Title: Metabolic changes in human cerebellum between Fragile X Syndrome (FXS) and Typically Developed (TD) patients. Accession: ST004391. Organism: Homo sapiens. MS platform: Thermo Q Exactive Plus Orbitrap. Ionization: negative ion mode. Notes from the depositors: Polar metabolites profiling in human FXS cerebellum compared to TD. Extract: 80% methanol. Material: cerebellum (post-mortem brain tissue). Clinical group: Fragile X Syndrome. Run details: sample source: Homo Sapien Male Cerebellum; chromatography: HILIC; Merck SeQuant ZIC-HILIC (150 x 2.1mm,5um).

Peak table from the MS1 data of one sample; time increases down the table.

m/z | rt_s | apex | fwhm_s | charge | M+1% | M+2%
136.948 | 604 | 2.5e4 | 32 | - | - | -
144.915 | 604 | 2.3e4 | 18 | - | - | -
166.858 | 604 | 2.1e4 | 19 | - | - | -
260.892 | 604 | 2.1e4 | 10 | - | - | -
294.831 | 605 | 5.8e4 | 41 | - | - | -
565.048 | 606 | 1.5e5 | 10 | 1 | 15 | -
97.028 | 606 | 3.5e4 | 10 | - | - | -
250.866 | 606 | 2.8e4 | 22 | - | - | -
72.008 | 606 | 2.8e4 | 88 | - | - | -
113.034 | 606 | 2.3e4 | 19 | - | - | -
172.142 | 606 | 2.1e4 | 25 | - | - | -
162.913 | 606 | 1.9e4 | 63 | - | - | -
129.055 | 607 | 1.3e5 | 9 | - | - | -
136.961 | 607 | 3.7e4 | 37 | - | - | -
224.915 | 607 | 3.3e4 | 19 | - | - | -
316.854 | 607 | 2.3e4 | 24 | - | - | -
141.055 | 607 | 2.0e4 | 26 | - | - | -
100.984 | 609 | 1.6e5 | 26 | - | - | -
116.922 | 609 | 3.1e4 | 6 | - | - | -
210.892 | 609 | 3.0e4 | 66 | - | - | -
172.105 | 609 | 2.4e4 | 38 | - | - | -
220.899 | 609 | 2.0e4 | 25 | - | - | -
82.028 | 610 | 4.8e4 | 20 | - | - | -
136.051 | 610 | 4.6e4 | 10 | - | - | -
172.894 | 610 | 4.1e4 | 48 | - | - | -
197.894 | 610 | 2.6e4 | 31 | - | - | -
202.890 | 610 | 2.2e4 | 32 | - | - | -
96.976 | 610 | 2.1e4 | 26 | - | - | -
127.039 | 610 | 1.9e4 | 19 | - | - | -
107.035 | 612 | 1.8e5 | 7 | - | - | -
132.056 | 612 | 1.1e5 | 6 | - | - | -
163.062 | 612 | 7.4e4 | 7 | - | - | -
150.066 | 612 | 4.3e4 | 16 | - | - | -
105.045 | 612 | 3.8e4 | 10 | - | - | -
74.992 | 612 | 3.6e4 | 41 | - | - | -
187.061 | 612 | 2.1e4 | 7 | - | - | -
362.051 | 613 | 1.9e5 | 12 | 1 | 14 | 2
131.034 | 613 | 7.0e4 | 15 | - | - | -
133.051 | 613 | 4.1e4 | 6 | - | - | -
184.985 | 613 | 3.6e4 | 15 | - | - | -
